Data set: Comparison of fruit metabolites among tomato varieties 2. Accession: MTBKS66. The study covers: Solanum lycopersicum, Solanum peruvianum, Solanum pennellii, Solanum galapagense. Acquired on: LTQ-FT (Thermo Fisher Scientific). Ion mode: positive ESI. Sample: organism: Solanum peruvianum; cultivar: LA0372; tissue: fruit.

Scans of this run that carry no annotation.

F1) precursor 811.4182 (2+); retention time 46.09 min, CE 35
mz <- c(736.799, 680.239, 737.484, 788.575, 680.985, 666.457, 1165.457, 1164.528, 793.601, 722.781, 1066.490, 1222.501, 728.101, 1166.474, 794.375, 723.517, 1065.430, 995.547, 994.475, 802.585, 1223.453, 1359.621)
intensity <- c(100, 44, 32, 22, 17, 17, 14, 9, 9, 8, 8, 7, 7, 6, 5, 4, 4, 4, 3, 3, 3, 2)

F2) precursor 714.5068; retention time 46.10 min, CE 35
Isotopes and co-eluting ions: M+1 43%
mz <- c(573.398)
intensity <- c(100)

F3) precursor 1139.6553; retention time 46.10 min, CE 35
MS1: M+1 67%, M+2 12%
mz <- c(1081.537, 1121.594, 1010.532, 1082.689, 1111.586, 1053.658)
intensity <- c(100, 36, 4, 4, 3, 3)

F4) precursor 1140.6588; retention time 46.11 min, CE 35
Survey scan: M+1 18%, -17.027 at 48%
mz <- c(1082.607, 1081.573, 1122.592, 1121.632, 1011.594, 1112.674, 1010.548, 1054.547, 1111.727, 1053.535)
intensity <- c(100, 73, 39, 26, 4, 3, 3, 3, 3, 2)

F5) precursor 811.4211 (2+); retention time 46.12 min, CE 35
mz <- c(736.976, 680.501, 1165.451, 788.583, 722.808, 736.367, 679.792, 666.200, 1066.406, 793.590, 737.985, 1222.637, 1166.578, 1164.519, 727.878, 723.415, 666.961, 789.543, 794.456, 802.098, 995.506, 994.350)
intensity <- c(100, 49, 16, 15, 12, 10, 9, 9, 8, 8, 7, 7, 6, 5, 5, 4, 4, 3, 3, 3, 3, 3)

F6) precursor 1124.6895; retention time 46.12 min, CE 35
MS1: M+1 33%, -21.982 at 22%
mz <- c(1066.517, 1106.596, 995.616, 1067.607, 1038.639, 1096.630)
intensity <- c(100, 25, 6, 4, 4, 3)

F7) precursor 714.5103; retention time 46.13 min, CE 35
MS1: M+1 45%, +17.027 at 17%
mz <- c(573.426)
intensity <- c(100)

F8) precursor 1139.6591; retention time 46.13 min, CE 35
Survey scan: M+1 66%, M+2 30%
mz <- c(1081.527, 1121.602, 1053.517, 1111.612, 1082.595, 1010.642)
intensity <- c(100, 39, 3, 3, 3, 3)

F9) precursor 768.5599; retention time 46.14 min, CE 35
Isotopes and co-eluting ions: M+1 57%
mz <- c(627.420)
intensity <- c(100)

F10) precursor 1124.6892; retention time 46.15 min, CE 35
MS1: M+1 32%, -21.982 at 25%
mz <- c(1066.592, 1106.535, 1065.730, 995.543, 1038.629, 1067.594, 1096.658, 864.509)
intensity <- c(100, 28, 19, 7, 4, 4, 3, 2)

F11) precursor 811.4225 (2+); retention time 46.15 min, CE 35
mz <- c(736.827, 680.253, 737.510, 1165.518, 788.322, 722.851, 680.914, 789.043, 666.151, 793.627, 1164.484, 1222.504, 1166.538, 995.455, 727.740, 666.942, 1066.490, 1065.371, 723.608, 802.062, 681.617, 1223.510)
intensity <- c(100, 41, 22, 20, 14, 12, 10, 9, 9, 7, 7, 7, 6, 5, 5, 5, 5, 5, 4, 4, 4, 3)

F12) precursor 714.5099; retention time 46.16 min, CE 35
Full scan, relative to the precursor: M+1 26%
mz <- c(573.402)
intensity <- c(100)

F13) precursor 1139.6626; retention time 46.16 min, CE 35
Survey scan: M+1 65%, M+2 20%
mz <- c(1081.576, 1121.533, 1010.494, 1082.629, 1053.495, 1111.610)
intensity <- c(100, 41, 4, 3, 3, 3)

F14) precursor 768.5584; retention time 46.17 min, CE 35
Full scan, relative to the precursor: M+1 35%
mz <- c(627.462)
intensity <- c(100)

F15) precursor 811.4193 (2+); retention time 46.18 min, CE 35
mz <- c(736.767, 680.202, 737.514, 1165.533, 788.279, 680.976, 666.195, 722.725, 793.486, 1164.519, 1222.531, 1066.408, 788.934, 1065.443, 1166.494, 728.069, 667.103, 994.455, 1221.564, 723.570, 801.807, 1223.574)
intensity <- c(100, 47, 20, 15, 14, 11, 11, 11, 10, 9, 6, 6, 6, 5, 4, 4, 4, 3, 3, 3, 3, 3)

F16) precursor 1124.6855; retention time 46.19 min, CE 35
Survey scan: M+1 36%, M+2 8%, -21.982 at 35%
mz <- c(1066.652, 1065.724, 1106.634, 1105.805, 995.542, 1096.619, 1067.577, 994.546, 1038.678)
intensity <- c(100, 40, 26, 9, 8, 4, 4, 4, 3)

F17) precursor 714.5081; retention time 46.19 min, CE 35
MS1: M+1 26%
mz <- c(573.407)
intensity <- c(100)

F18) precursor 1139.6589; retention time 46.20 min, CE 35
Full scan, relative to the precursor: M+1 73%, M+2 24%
mz <- c(1081.530, 1121.545, 1082.535, 1010.402, 1053.588, 1111.515)
intensity <- c(100, 37, 5, 4, 3, 3)

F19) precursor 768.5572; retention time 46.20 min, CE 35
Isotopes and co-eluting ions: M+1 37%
mz <- c(627.448)
intensity <- c(100)

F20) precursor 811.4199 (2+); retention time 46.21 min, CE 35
mz <- c(736.747, 680.205, 737.465, 788.504, 1165.500, 680.982, 666.199, 722.779, 793.716, 1164.499, 1222.512, 728.059, 1166.470, 1066.470, 723.508, 1065.496, 995.473, 666.952, 801.774, 671.866, 1221.515, 308.238)
intensity <- c(100, 51, 34, 24, 21, 15, 13, 12, 11, 9, 8, 7, 7, 6, 5, 4, 4, 4, 4, 4, 3, 3)

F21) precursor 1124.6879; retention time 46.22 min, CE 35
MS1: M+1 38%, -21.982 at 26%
mz <- c(1066.646, 1065.803, 1106.668, 995.600, 1105.779, 1038.654, 1067.667, 1096.685, 994.580, 864.495)
intensity <- c(100, 32, 25, 7, 6, 4, 3, 3, 2, 2)

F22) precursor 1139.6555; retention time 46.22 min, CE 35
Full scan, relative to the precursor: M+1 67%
mz <- c(1081.553, 1121.557, 1010.501, 1053.590, 1082.662, 1111.666)
intensity <- c(100, 40, 4, 3, 3, 3)

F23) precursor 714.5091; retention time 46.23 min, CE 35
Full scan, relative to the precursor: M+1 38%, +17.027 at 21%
mz <- c(573.335)
intensity <- c(100)

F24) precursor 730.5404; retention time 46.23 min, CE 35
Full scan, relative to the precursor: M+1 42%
mz <- c(589.428, 502.513, 683.733, 689.138, 688.345, 468.193, 712.399, 403.288, 684.434, 554.560, 436.217, 450.262, 568.028, 689.767, 721.114, 667.180, 590.120, 730.537, 603.262, 694.045, 673.538, 503.418)
intensity <- c(100, 31, 18, 16, 15, 15, 14, 12, 11, 11, 10, 10, 9, 9, 6, 4, 4, 4, 4, 4, 3, 3)

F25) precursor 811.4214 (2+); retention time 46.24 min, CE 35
mz <- c(736.943, 680.239, 1165.500, 788.339, 680.884, 722.950, 666.216, 793.676, 1164.431, 1066.501, 1222.595, 728.071, 788.939, 1166.651, 681.492, 737.994, 995.513, 666.966, 1065.416, 802.080, 794.461)
intensity <- c(100, 38, 16, 12, 10, 10, 9, 8, 7, 7, 5, 5, 5, 4, 3, 3, 3, 3, 3, 3, 2)

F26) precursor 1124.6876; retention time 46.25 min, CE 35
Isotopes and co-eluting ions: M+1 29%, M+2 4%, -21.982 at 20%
mz <- c(1066.490, 1106.568, 995.613, 1096.689, 1038.649, 1067.593)
intensity <- c(100, 25, 6, 4, 3, 3)

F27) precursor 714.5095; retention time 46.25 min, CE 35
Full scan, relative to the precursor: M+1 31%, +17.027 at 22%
mz <- c(573.467)
intensity <- c(100)

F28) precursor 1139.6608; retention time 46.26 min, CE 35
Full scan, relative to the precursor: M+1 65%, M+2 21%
mz <- c(1081.494, 1121.585, 1010.439, 1111.552, 1082.524, 1053.586)
intensity <- c(100, 40, 5, 3, 3, 3)

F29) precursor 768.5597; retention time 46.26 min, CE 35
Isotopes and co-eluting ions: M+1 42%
mz <- c(627.462)
intensity <- c(100)

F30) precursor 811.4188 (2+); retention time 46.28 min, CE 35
mz <- c(736.774, 680.651, 737.450, 679.968, 788.332, 1165.554, 666.426, 722.751, 1164.629, 793.585, 1222.560, 1066.560, 728.501, 789.089, 1166.484, 723.542, 1065.524, 995.492, 308.263, 802.218, 1221.555, 1067.561)
intensity <- c(100, 43, 35, 24, 21, 20, 17, 15, 12, 11, 9, 8, 8, 8, 6, 6, 5, 4, 4, 4, 4, 4)

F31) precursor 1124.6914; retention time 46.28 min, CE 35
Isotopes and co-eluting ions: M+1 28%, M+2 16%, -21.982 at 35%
mz <- c(1066.609, 1106.572, 1065.730, 995.602, 1067.602, 1096.566, 1038.618)
intensity <- c(100, 29, 12, 8, 4, 4, 3)

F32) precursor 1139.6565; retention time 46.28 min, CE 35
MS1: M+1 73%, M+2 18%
mz <- c(1081.528, 1121.562, 1010.503, 1053.553, 1111.692)
intensity <- c(100, 38, 4, 3, 2)

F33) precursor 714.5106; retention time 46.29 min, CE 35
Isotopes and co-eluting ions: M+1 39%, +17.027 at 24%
mz <- c(573.430)
intensity <- c(100)

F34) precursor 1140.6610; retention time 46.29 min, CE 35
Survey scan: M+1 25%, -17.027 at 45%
mz <- c(1082.599, 1081.629, 1122.581, 1121.708, 1011.543, 1054.644, 1112.620, 1083.575, 1010.472)
intensity <- c(100, 47, 43, 17, 4, 3, 3, 2, 2)

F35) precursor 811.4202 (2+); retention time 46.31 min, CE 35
mz <- c(736.764, 680.285, 737.482, 788.444, 1165.533, 722.909, 681.055, 728.057, 666.252, 1164.542, 794.119, 1066.445, 1222.644, 793.321, 1166.540, 308.377, 995.475, 667.113, 1221.676, 1223.667, 789.476, 724.057)
intensity <- c(100, 60, 28, 23, 18, 15, 14, 13, 12, 10, 10, 8, 7, 6, 6, 3, 3, 3, 3, 3, 3, 3)

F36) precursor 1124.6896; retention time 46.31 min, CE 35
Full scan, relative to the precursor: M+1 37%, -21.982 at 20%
mz <- c(1066.656, 1066.016, 1106.530, 995.622, 1096.598, 1038.665, 1067.690, 1062.530, 994.686, 864.561)
intensity <- c(100, 37, 33, 8, 5, 4, 4, 2, 2, 2)

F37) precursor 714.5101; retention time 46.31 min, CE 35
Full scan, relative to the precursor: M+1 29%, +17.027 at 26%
mz <- c(573.409)
intensity <- c(100)

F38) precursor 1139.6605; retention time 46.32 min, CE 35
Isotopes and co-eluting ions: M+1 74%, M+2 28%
mz <- c(1081.529, 1121.583, 1010.601, 1082.527, 1053.660, 1111.632)
intensity <- c(100, 38, 4, 4, 3, 3)

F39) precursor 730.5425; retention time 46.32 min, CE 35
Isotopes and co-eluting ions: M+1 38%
mz <- c(589.579, 688.364, 468.351, 689.565, 502.337, 588.453, 684.874, 379.300, 609.772, 575.366, 327.099, 629.060, 712.471, 691.906, 707.456, 475.151, 721.943, 703.086, 450.476, 317.310, 441.314, 505.786)
intensity <- c(100, 15, 14, 13, 12, 11, 8, 7, 7, 6, 6, 5, 4, 4, 3, 3, 3, 3, 3, 3, 2, 2)

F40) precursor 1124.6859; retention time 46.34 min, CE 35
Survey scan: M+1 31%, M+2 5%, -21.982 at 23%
mz <- c(1066.568, 1106.641, 1065.512, 995.623, 1096.632, 1105.712, 1038.636, 1067.557, 994.483)
intensity <- c(100, 22, 15, 6, 4, 4, 4, 3, 2)

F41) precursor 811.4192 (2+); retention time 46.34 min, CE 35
mz <- c(736.910, 680.215, 788.531, 680.881, 1165.543, 722.739, 666.194, 1222.550, 1066.472, 1164.598, 793.589, 727.998, 1166.495, 666.898, 723.615, 1065.454, 737.924, 995.405, 802.064, 1221.587, 308.196, 794.464)
intensity <- c(100, 31, 19, 14, 14, 10, 8, 7, 6, 5, 5, 5, 4, 4, 4, 4, 3, 3, 2, 2, 2, 2)

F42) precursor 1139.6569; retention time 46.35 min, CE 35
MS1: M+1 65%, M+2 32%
mz <- c(1081.510, 1121.572, 1010.443, 1053.590, 1082.553, 1111.565)
intensity <- c(100, 41, 5, 4, 3, 2)

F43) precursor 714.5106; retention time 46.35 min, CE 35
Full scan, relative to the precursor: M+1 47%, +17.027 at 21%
mz <- c(573.379)
intensity <- c(100)

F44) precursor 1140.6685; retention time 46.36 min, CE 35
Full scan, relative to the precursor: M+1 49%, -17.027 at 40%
mz <- c(1082.608, 1081.788, 1122.594, 1121.702, 1011.543, 1083.587, 1112.684, 1054.597)
intensity <- c(100, 46, 44, 12, 4, 3, 3, 3)

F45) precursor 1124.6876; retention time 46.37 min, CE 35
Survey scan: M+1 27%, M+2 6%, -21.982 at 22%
mz <- c(1066.639, 1065.791, 1106.642, 995.622, 1105.866, 1038.558, 1067.625, 1096.576, 994.763, 864.448)
intensity <- c(100, 29, 27, 8, 6, 4, 4, 3, 3, 2)

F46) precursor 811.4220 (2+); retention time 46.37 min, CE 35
mz <- c(736.826, 680.292, 737.544, 788.579, 722.976, 680.999, 1165.509, 666.285, 1164.518, 794.004, 1222.566, 793.351, 1166.560, 728.667, 1066.643, 1065.913, 802.083, 682.714, 1223.504, 308.165, 995.448, 666.977)
intensity <- c(100, 47, 26, 21, 16, 16, 15, 14, 9, 8, 8, 6, 6, 6, 5, 5, 4, 4, 4, 4, 4, 3)

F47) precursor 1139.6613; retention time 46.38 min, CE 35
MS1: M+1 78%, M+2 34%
mz <- c(1081.566, 1121.544, 1111.609, 1082.516, 1010.636, 1053.632)
intensity <- c(100, 38, 3, 3, 3, 2)

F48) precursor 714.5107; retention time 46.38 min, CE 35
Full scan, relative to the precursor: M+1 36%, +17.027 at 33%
mz <- c(573.407)
intensity <- c(100)

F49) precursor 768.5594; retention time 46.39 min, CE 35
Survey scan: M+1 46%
mz <- c(627.452)
intensity <- c(100)

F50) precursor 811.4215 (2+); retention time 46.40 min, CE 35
mz <- c(736.798, 680.363, 737.513, 788.480, 1165.576, 723.080, 666.250, 793.608, 1222.516, 1066.554, 1166.517, 1164.543, 794.377, 681.354, 727.829, 1065.475, 1221.412, 728.606, 995.503, 1223.524, 789.547, 308.228)
intensity <- c(100, 57, 33, 20, 18, 18, 11, 10, 8, 7, 7, 7, 6, 5, 5, 4, 4, 4, 3, 3, 3, 3)

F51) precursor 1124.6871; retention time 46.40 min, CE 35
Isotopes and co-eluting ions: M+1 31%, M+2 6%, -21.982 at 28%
mz <- c(1066.543, 1106.604, 995.597, 1067.573, 1038.645, 1096.602)
intensity <- c(100, 24, 7, 4, 4, 3)

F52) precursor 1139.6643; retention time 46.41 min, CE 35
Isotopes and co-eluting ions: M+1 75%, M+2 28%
mz <- c(1081.501, 1121.581, 1082.522, 1010.583, 1053.590, 1111.613)
intensity <- c(100, 36, 4, 3, 3, 3)

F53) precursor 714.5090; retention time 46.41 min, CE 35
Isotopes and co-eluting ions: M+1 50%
mz <- c(573.409)
intensity <- c(100)

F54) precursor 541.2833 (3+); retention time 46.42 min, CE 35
mz <- c(736.532, 491.377, 509.531, 737.362, 679.993, 525.729, 510.227, 497.734)
intensity <- c(100, 11, 7, 5, 5, 4, 2, 2)

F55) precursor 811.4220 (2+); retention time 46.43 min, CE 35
mz <- c(736.738, 680.355, 737.435, 1165.469, 788.439, 722.940, 793.571, 666.228, 1222.515, 1164.527, 789.116, 1066.487, 1166.644, 727.724, 794.678, 681.638, 666.951, 1221.686, 995.436, 308.174, 1065.459, 994.374)
intensity <- c(100, 66, 46, 23, 22, 17, 13, 13, 9, 9, 8, 8, 6, 5, 4, 4, 4, 3, 3, 3, 3, 3)

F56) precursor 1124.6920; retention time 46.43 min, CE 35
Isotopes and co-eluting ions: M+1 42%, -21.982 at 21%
mz <- c(1066.570, 1065.588, 1106.639, 1105.798, 995.560, 1096.624, 1038.735, 994.607, 1067.506, 864.570)
intensity <- c(100, 30, 24, 7, 7, 4, 3, 3, 2, 2)

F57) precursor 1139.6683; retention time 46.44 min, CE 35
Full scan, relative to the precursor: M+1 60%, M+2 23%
mz <- c(1081.549, 1121.574, 1010.422, 1082.552, 1111.658, 1053.595)
intensity <- c(100, 35, 5, 4, 3, 3)

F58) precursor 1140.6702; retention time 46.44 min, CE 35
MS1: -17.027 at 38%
mz <- c(1082.587, 1081.581, 1122.596, 1121.611, 1010.525, 1011.556, 1112.613, 1054.582, 1111.578, 1053.602)
intensity <- c(100, 80, 41, 32, 4, 4, 3, 3, 3, 3)

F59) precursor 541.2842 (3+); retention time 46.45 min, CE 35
mz <- c(736.518, 491.304, 509.689, 679.949, 525.700, 497.685, 582.722)
intensity <- c(100, 13, 9, 6, 5, 3, 2)

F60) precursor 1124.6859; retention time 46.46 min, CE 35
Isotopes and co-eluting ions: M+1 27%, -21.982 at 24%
mz <- c(1066.592, 1106.589, 1065.801, 995.518, 1096.603, 1067.586, 1038.526)
intensity <- c(100, 26, 13, 7, 4, 4, 3)
